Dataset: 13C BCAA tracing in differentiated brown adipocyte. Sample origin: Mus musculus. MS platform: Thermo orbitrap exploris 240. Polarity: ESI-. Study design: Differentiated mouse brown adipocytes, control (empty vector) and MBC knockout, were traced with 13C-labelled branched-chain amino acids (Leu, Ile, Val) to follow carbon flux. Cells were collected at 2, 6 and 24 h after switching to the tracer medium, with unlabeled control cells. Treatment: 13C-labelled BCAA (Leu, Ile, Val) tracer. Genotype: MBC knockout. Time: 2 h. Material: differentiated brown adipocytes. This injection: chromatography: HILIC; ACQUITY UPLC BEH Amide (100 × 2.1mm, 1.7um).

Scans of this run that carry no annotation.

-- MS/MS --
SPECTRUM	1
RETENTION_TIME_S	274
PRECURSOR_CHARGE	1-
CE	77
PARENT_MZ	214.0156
 mass/charge           RA
=========================
      48.947            3
      53.916            3
      61.988            9
     105.981            3
     113.966            3
     132.013          100
     132.982            8
     135.830            4
     166.856            3
     186.065            3
     189.994            3
     194.048            3

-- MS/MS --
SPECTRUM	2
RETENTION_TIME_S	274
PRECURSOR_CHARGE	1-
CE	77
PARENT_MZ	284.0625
 mass/charge           RA
=========================
      61.988          100

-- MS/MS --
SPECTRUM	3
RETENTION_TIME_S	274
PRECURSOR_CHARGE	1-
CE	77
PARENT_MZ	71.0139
 mass/charge           RA
=========================
      40.176            4
      41.003           18
      43.019            6
      43.471            4
      44.998            4
      48.005            4
      53.003            3
      53.279            4
      53.637            4
      71.014          100

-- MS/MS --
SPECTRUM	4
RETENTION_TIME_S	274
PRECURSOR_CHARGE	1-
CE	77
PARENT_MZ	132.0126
 mass/charge           RA
=========================
      41.031            2
      44.998            4
      57.026            2
      59.041            5
      65.892            1
      86.025            3
      87.036           30
     114.025            3
     132.013          100

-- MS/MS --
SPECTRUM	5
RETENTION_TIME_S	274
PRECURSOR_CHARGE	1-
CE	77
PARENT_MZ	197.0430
 mass/charge           RA
=========================
      45.993            3
      59.014            2
      61.988          100
      76.970            4
      85.041            2
     126.056            3
     154.948            3
     178.984           11

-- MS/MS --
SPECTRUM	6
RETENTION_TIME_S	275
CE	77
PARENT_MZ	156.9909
 mass/charge           RA
=========================
      59.014          100
     112.923           29

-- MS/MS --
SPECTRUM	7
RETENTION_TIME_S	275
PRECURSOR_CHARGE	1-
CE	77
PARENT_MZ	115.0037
 mass/charge           RA
=========================
      41.003           11
      43.019            9
      44.998           10
      71.014          100
      87.009            4
     115.004           39

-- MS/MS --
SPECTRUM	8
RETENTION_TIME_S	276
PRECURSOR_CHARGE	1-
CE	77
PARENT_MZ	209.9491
 mass/charge           RA
=========================
      61.988          100
      78.959            4
     152.996            4
     209.949           27

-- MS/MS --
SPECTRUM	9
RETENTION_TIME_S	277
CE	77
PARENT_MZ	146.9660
 mass/charge           RA
=========================
      45.993            3
      61.988          100

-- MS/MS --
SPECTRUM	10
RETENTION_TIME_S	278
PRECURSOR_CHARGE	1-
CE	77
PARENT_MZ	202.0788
 mass/charge           RA
=========================
      49.016            5
      58.926            4
      59.014          100
      61.988           26
      66.010            5
     101.035            5
     115.021            5
     117.001            5
     158.870            5
     159.033            7
     174.992            8

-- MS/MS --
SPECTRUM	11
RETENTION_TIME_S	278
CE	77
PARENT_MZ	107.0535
 mass/charge           RA
=========================
      58.029            4
      76.040          100
     107.054           40

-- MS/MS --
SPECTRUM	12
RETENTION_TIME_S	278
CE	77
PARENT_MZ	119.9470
 mass/charge           RA
=========================
      45.994            3
      61.988          100
      79.958            5
     119.947            6

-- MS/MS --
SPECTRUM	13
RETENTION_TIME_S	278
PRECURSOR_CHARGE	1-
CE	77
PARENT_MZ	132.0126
 mass/charge           RA
=========================
      41.031            8
      44.998           18
      59.041           20
      69.026            7
      84.069            6
      87.036           69
     132.013          100

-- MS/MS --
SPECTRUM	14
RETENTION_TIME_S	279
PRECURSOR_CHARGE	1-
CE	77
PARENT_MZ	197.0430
 mass/charge           RA
=========================
      45.994            4
      61.988          100
      76.970            4
     126.056            5
     178.984           12

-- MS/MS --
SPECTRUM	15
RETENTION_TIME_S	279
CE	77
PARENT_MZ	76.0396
 mass/charge           RA
=========================
      40.577            5
      43.077            4
      50.589            5
      61.684            5
      76.040          100

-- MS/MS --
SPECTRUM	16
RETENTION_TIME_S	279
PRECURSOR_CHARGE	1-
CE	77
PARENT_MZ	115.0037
 mass/charge           RA
=========================
      41.003           13
      43.019            9
      44.998            9
      71.014          100
      72.017            2
      87.009            3
     115.004           39

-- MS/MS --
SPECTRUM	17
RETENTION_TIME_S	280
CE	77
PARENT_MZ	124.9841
 mass/charge           RA
=========================
      41.999            2
      45.994            6
      61.988          100

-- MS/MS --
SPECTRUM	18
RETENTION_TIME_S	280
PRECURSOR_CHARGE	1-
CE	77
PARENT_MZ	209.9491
 mass/charge           RA
=========================
      61.988          100
      78.959            8
     123.987            2
     152.996            6
     209.949           24

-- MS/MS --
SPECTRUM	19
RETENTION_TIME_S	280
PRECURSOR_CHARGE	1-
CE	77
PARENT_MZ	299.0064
 mass/charge           RA
=========================
      59.014          100
      61.988            7
     174.992           29
     201.027            4
     217.003           92
     288.700            4
     296.158            3

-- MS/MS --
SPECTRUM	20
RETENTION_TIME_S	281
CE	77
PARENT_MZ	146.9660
 mass/charge           RA
=========================
      45.993            3
      61.988          100

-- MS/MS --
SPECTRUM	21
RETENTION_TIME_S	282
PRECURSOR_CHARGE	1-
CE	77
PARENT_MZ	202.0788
 mass/charge           RA
=========================
      59.014          100
      61.988           17
      90.972            4
     157.991            4
     160.977            6
     174.993           15
     198.781            3

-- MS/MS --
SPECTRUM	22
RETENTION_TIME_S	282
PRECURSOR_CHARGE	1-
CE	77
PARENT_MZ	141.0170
 mass/charge           RA
=========================
      59.014          100

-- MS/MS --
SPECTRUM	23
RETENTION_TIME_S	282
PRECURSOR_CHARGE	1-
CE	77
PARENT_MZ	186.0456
 mass/charge           RA
=========================
      43.000           18
      44.998            4
      59.014            5
      61.988            9
      71.014            7
      94.978            3
     115.021          100
     117.116            3
     122.832            3
     137.941            6
     159.015           10
     163.089            3
     175.055            3

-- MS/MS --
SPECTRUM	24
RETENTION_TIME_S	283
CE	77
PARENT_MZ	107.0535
 mass/charge           RA
=========================
      58.029            3
      76.040          100
     107.054           44

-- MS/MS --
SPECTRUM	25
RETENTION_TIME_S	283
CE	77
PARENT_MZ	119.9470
 mass/charge           RA
=========================
      45.993            2
      61.988          100
      79.957            2
     119.947            6

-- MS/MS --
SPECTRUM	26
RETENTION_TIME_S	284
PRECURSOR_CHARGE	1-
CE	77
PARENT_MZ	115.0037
 mass/charge           RA
=========================
      41.003           15
      43.019           10
      44.998           10
      59.014            2
      71.014          100
      87.009            5
     115.004           38

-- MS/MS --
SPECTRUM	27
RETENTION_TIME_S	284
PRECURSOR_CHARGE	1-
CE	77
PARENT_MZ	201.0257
 mass/charge           RA
=========================
      59.014          100
      61.988            5
     157.036            7
     159.015            2
     201.026           12

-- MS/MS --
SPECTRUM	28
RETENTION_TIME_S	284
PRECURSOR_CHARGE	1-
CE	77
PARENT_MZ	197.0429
 mass/charge           RA
=========================
      45.994            3
      61.988          100
      76.970            3
     126.056            4
     154.947            2
     178.984           10

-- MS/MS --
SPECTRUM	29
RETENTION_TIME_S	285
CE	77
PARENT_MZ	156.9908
 mass/charge           RA
=========================
      59.014          100
      89.025            3
     112.923           22

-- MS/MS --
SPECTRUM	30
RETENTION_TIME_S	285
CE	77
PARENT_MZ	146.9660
 mass/charge           RA
=========================
      45.993            3
      61.988          100

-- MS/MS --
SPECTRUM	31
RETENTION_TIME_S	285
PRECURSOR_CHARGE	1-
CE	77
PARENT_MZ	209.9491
 mass/charge           RA
=========================
      61.988          100
      78.959            3
     209.949           26

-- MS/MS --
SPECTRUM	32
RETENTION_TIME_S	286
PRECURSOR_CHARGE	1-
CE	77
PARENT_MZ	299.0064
 mass/charge           RA
=========================
      59.014           95
      61.989            9
      62.019            4
      63.012            4
      63.068            4
     138.041            3
     174.992           32
     201.026            4
     217.003          100
     240.219            3
     294.825            4

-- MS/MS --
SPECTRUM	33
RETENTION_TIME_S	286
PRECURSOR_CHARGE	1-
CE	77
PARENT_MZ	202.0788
 mass/charge           RA
=========================
      59.014          100
      61.988           21
      86.089            3
     116.010            4
     160.977            7
     174.992           17
     191.919            4

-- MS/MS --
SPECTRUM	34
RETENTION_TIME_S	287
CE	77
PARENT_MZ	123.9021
 mass/charge           RA
=========================
      41.998            4
      42.008            2
      42.020            2
      61.988            5
      92.005            2
      94.030            5
     123.902          100

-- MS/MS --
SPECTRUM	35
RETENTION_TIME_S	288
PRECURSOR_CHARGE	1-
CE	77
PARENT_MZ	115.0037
 mass/charge           RA
=========================
      41.003           15
      43.019           10
      44.998            9
      59.014            2
      71.014          100
      87.009            4
     115.004           43

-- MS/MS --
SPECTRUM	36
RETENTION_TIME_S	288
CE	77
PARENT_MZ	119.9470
 mass/charge           RA
=========================
      45.993            3
      61.988          100
      79.957            3
     119.947            7

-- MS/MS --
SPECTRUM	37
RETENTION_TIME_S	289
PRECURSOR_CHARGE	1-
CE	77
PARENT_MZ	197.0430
 mass/charge           RA
=========================
      45.993            4
      61.988          100
      76.970            2
     126.056            2
     178.984            7

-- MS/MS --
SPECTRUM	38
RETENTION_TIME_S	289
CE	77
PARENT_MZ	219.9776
 mass/charge           RA
=========================
      59.014            3
      61.988          100

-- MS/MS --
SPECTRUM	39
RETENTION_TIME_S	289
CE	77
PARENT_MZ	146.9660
 mass/charge           RA
=========================
      45.993            3
      61.988          100

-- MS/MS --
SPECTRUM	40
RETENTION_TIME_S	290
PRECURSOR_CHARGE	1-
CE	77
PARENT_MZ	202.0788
 mass/charge           RA
=========================
      47.913            9
      48.990            9
      50.994            9
      59.014          100
      61.988           27
      75.043            8
      85.947            9
      87.877            9
     137.941           10
     158.871            9

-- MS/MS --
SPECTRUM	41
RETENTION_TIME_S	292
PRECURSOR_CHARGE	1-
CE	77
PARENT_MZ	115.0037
 mass/charge           RA
=========================
      41.003           14
      43.019           11
      44.998           10
      59.014            2
      71.014          100
      71.050            3
      87.009            3
     115.004           41

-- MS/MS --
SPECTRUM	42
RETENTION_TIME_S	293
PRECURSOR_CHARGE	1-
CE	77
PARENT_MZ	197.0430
 mass/charge           RA
=========================
      61.988          100
      76.970            3
     126.056            3
     154.948            2
     178.984            8

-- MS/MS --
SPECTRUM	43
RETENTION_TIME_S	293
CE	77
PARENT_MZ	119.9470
 mass/charge           RA
=========================
      45.993            3
      61.988          100
      79.957            4
     119.947            5

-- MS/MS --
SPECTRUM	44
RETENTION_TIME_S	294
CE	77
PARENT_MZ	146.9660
 mass/charge           RA
=========================
      45.993            3
      61.988          100

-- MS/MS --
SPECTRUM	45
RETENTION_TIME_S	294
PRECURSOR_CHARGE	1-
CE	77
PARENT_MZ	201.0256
 mass/charge           RA
=========================
      59.014          100
      61.988            4
     135.946            3
     157.035            7
     201.026           10

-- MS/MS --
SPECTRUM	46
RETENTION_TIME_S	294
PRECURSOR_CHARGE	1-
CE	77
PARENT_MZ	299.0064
 mass/charge           RA
=========================
      59.014           90
      61.988            7
      98.901            4
     174.992           28
     201.194            3
     217.003          100
     221.783            4
     227.859            4

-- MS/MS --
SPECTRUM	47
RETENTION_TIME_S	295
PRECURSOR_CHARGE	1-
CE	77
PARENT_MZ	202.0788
 mass/charge           RA
=========================
      59.014          100
      61.988           26
      72.053            6
     105.870            6
     174.993            8

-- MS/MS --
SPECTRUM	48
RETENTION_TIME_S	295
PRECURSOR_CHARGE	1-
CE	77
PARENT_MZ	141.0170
 mass/charge           RA
=========================
      59.014          100

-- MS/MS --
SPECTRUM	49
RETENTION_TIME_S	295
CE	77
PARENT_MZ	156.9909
 mass/charge           RA
=========================
      45.929            2
      59.014          100
     112.923           29

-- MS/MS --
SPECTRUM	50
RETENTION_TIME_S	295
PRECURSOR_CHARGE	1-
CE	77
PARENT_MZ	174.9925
 mass/charge           RA
=========================
      59.014          100
      61.988            7
     132.982           27
     156.944           11
     174.993           13

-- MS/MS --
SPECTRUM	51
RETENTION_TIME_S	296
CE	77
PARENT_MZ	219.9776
 mass/charge           RA
=========================
      59.014            3
      61.988          100
     124.969            2
     177.967            2
